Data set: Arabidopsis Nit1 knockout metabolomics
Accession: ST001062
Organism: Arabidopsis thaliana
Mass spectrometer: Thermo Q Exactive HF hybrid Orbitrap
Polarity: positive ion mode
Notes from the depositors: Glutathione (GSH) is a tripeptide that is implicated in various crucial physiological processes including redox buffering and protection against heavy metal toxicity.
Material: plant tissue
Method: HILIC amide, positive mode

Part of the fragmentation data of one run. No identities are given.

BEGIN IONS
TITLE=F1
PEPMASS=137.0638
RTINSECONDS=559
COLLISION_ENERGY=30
91.058 100
75.030 89
END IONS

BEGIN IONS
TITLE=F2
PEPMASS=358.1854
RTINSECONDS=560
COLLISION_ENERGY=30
184.074 100
175.120 7
END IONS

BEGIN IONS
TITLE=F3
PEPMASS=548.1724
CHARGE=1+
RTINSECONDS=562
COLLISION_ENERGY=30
206.056 100
146.982 33
86.097 4
END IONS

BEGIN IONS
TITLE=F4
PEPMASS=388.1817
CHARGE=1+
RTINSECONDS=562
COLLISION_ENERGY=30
167.181 100
160.514 77
86.180 73
126.098 72
67.453 68
54.922 68
END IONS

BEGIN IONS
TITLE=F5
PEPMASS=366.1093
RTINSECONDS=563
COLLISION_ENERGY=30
366.109 100
91.523 1
END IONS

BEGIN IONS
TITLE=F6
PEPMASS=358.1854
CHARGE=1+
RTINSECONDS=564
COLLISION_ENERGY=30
184.073 100
175.119 7
END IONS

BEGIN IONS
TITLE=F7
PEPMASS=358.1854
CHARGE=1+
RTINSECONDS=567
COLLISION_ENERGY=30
184.074 100
175.119 7
END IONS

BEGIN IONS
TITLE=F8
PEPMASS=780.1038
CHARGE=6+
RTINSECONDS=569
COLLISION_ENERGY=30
966.864 100
757.909 100
758.411 99
966.531 96
677.858 75
621.316 67
967.198 62
878.480 62
878.981 55
1514.817 55
END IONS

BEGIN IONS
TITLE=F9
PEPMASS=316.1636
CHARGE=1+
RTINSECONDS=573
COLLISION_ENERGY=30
184.074 100
282.072 23
170.056 23
273.119 21
299.100 11
256.092 10
145.969 6
98.975 5
108.951 5
END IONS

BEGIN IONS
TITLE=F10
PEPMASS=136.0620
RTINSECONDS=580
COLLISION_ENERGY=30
136.062 100
86.437 2
105.957 2
50.568 2
END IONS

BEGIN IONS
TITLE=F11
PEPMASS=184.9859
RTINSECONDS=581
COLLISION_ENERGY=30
87.100 100
117.980 64
125.000 40
126.003 24
161.970 18
116.972 18
61.084 16
114.956 14
132.967 14
60.081 10
END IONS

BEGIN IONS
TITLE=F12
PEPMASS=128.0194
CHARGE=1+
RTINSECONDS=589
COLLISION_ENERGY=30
124.199 100
118.035 98
98.789 93
63.837 86
63.161 80
END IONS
